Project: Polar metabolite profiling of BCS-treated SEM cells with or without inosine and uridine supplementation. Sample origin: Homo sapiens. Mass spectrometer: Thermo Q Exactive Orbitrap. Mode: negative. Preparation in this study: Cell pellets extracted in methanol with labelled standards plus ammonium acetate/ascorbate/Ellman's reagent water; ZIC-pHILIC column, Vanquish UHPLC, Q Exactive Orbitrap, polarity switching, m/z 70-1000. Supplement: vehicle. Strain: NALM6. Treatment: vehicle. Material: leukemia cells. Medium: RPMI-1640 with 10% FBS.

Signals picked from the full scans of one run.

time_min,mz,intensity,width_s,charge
1.85,655.308,5.6e5,8,-
1.85,773.538,5.4e5,20,-
1.85,833.522,5.1e5,12,-
1.87,265.148,1.7e6,16,-
1.87,281.249,1.3e6,16,1
1.87,861.555,1.3e6,26,-
1.87,883.539,1.1e6,14,-
1.87,350.014,8.8e5,10,-
1.87,241.218,7.6e5,11,-
1.87,379.206,6.4e5,5,-
1.87,763.208,5.6e5,22,-
1.87,868.575,3.6e5,7,-
1.89,766.545,1.5e6,32,1
1.89,818.559,1.4e6,31,1
1.89,835.537,1.2e6,22,-
1.89,152.986,1.2e6,7,-
1.89,786.534,1.0e6,24,1
1.89,735.174,1.0e6,19,1
1.89,722.516,9.1e5,23,-
1.89,153.991,8.5e5,23,-
1.89,422.767,7.1e5,7,-
1.89,530.036,7.1e5,23,-
1.89,812.548,6.5e5,29,-
1.89,810.532,5.8e5,24,-
1.89,340.203,4.9e5,49,-
1.89,746.514,4.6e5,15,-
1.89,94.995,4.3e5,10,-
1.89,269.248,4.0e5,9,-
1.89,765.531,3.2e5,9,-
1.89,91.178,2.5e5,7,-
1.91,279.160,9.4e5,9,-
1.91,675.103,6.7e5,21,-
1.91,844.576,6.6e5,34,1
1.91,775.552,4.8e5,14,-
1.91,778.565,4.2e5,11,-
1.91,738.510,4.1e5,7,-
1.91,870.592,3.7e5,11,-
1.91,804.580,3.6e5,8,-
1.91,532.033,3.2e5,8,-
1.91,312.291,3.0e5,14,-
1.93,760.518,1.2e6,22,-
1.93,864.574,6.8e5,10,-
1.93,375.249,6.6e5,21,-
1.93,277.991,4.6e5,25,-
1.93,859.538,3.8e5,14,-
1.93,197.981,3.0e5,9,-
1.97,94.226,1.5e6,10,-
1.97,763.565,1.1e6,26,1
1.97,290.990,1.1e6,22,-
1.97,836.547,1.0e6,22,1
1.97,423.222,1.0e6,7,-
1.97,185.970,1.0e6,23,-
1.97,108.004,8.4e5,10,-
1.97,334.001,7.1e5,26,-
1.97,798.253,6.3e5,21,-
1.97,348.037,6.3e5,25,-
1.97,253.218,3.9e5,11,-
1.97,334.996,3.8e5,13,-
1.97,121.001,2.8e5,7,-
1.99,822.582,6.6e5,21,-
1.99,764.528,6.0e5,20,-
1.99,744.559,5.7e5,26,-
1.99,363.979,5.6e5,23,-
1.99,164.019,4.8e5,16,-
1.99,106.996,4.7e5,21,-
1.99,306.967,3.8e5,13,-
2.01,749.193,1.6e6,18,-
2.01,863.570,1.5e6,17,-
2.01,248.080,8.7e5,14,-
2.01,229.986,7.1e5,11,-
2.01,880.974,6.1e5,9,-
2.01,447.135,5.9e5,21,-
2.01,394.006,5.9e5,9,-
2.01,868.987,5.3e5,18,-
2.01,94.336,5.2e5,23,-
2.01,815.032,5.1e5,14,-
2.01,94.337,3.8e5,21,-
2.03,382.998,1.3e6,18,-
2.03,179.018,9.8e5,23,-
2.03,689.155,7.7e5,23,-
2.03,289.024,6.7e5,23,-
2.03,849.610,5.7e5,36,-
2.03,230.995,5.7e5,16,-
2.03,391.024,4.6e5,22,-
2.05,152.986,1.8e6,10,-
2.05,878.976,1.5e6,19,-
2.05,422.764,1.3e6,14,-
2.05,318.998,1.3e6,16,-
2.05,105.752,1.2e6,24,-
2.05,108.004,9.6e5,6,-
2.05,862.559,9.5e5,28,-
2.05,150.016,6.2e5,24,-
2.05,182.029,5.3e5,18,-
2.05,288.016,5.0e5,24,-
2.05,94.995,4.4e5,10,-
2.06,547.962,1.6e6,15,1
2.06,305.019,1.6e6,25,-
2.06,168.967,1.4e6,24,-
2.06,251.096,1.3e6,23,-
2.06,456.964,1.3e6,14,-
2.06,94.753,1.2e6,25,-
2.06,257.989,1.0e6,24,-
2.06,210.042,8.2e5,37,-
2.06,750.549,6.9e5,24,-
2.06,110.992,6.1e5,19,-
2.06,266.032,5.6e5,23,-
2.06,94.224,5.2e5,22,-
2.06,316.011,5.0e5,16,-
2.06,94.335,4.8e5,14,-
2.08,124.000,1.4e6,19,-
2.08,426.987,1.2e6,18,-
2.08,199.171,1.1e6,25,-
2.08,852.004,1.0e6,17,-
2.08,336.012,8.5e5,26,-
2.08,154.964,6.6e5,15,-
2.08,154.998,6.2e5,24,-
2.08,225.011,5.5e5,21,-
2.08,270.207,4.8e5,11,-
2.08,723.520,4.0e5,18,-
2.08,154.995,4.0e5,17,-
2.08,775.552,3.6e5,14,-
2.10,455.972,1.6e6,17,-
2.10,171.140,1.3e6,17,-
2.10,122.992,1.1e6,19,-
2.10,337.013,9.1e5,23,-
2.10,506.978,8.7e5,25,-
2.10,423.043,8.0e5,25,-
2.10,309.985,7.1e5,18,-
2.10,379.046,6.9e5,9,-
2.10,498.289,6.6e5,11,-
2.10,742.542,4.1e5,41,-
2.10,716.527,3.9e5,11,-
2.10,480.310,3.4e5,14,-
2.10,243.011,3.1e5,7,-
2.12,229.017,7.5e5,21,-
2.12,485.992,7.0e5,23,-
2.12,108.004,6.9e5,6,-
2.12,379.198,6.8e5,8,-
2.12,135.987,6.3e5,19,-
2.12,864.573,5.9e5,6,-
2.12,89.024,5.2e5,111,-
2.12,225.928,4.3e5,24,-
2.12,226.004,3.5e5,10,-
2.14,212.003,1.7e6,25,-
2.14,423.222,7.4e5,6,-
2.14,549.959,6.2e5,18,-
2.14,117.021,5.4e5,11,-
2.14,394.006,4.2e5,7,-
2.14,277.975,4.2e5,11,-
2.14,321.002,3.5e5,8,-
2.14,213.150,3.3e5,17,-
2.16,673.368,4.4e5,16,-
2.16,629.341,3.5e5,14,-
2.18,448.307,5.8e5,9,-
2.18,185.156,3.9e5,13,-
2.18,154.982,3.0e5,13,-
2.18,177.093,2.9e5,9,-
2.18,181.017,2.7e5,10,-
2.20,205.160,1.1e6,30,-
2.20,764.528,4.0e5,17,-
2.20,201.114,3.4e5,7,-
2.20,416.947,3.1e5,6,-
2.22,143.109,1.7e6,15,-
2.22,221.083,6.5e5,17,-
2.22,365.994,6.2e5,13,-
2.22,269.131,6.0e5,28,-
2.22,236.039,3.5e5,13,-
2.22,253.145,2.9e5,8,-
2.22,199.983,2.8e5,20,-
2.22,240.161,2.2e5,5,-
2.22,584.358,2.1e5,9,-
2.24,438.991,6.6e5,38,-
2.24,153.993,4.3e5,15,-
2.24,366.988,3.5e5,8,-
2.24,804.581,2.7e5,14,-
2.24,187.135,2.4e5,14,-
2.26,106.042,8.7e5,5,-
2.26,185.119,3.8e5,9,-
2.26,83.025,3.6e5,10,-
2.26,211.135,3.0e5,8,-
2.27,129.094,1.2e6,10,-
2.27,171.104,1.1e6,11,-
2.27,226.182,9.0e5,16,-
2.27,165.042,5.8e5,13,-
2.27,289.102,4.6e5,13,-
2.27,256.156,3.1e5,7,-
2.27,213.114,2.3e5,13,-
2.27,398.229,2.0e5,8,-
2.27,145.088,1.6e5,17,-
2.27,74.025,1.2e5,22,-
2.29,212.076,1.4e6,18,-
2.29,241.145,8.3e5,9,-
2.29,241.085,4.0e5,8,-
2.29,121.078,3.5e5,6,-
2.29,209.010,3.2e5,9,-
2.29,257.140,3.2e5,11,-
2.29,163.078,2.3e5,31,-
2.29,806.559,1.8e5,21,-
2.29,526.166,1.7e5,8,-
2.29,765.534,1.6e5,9,-
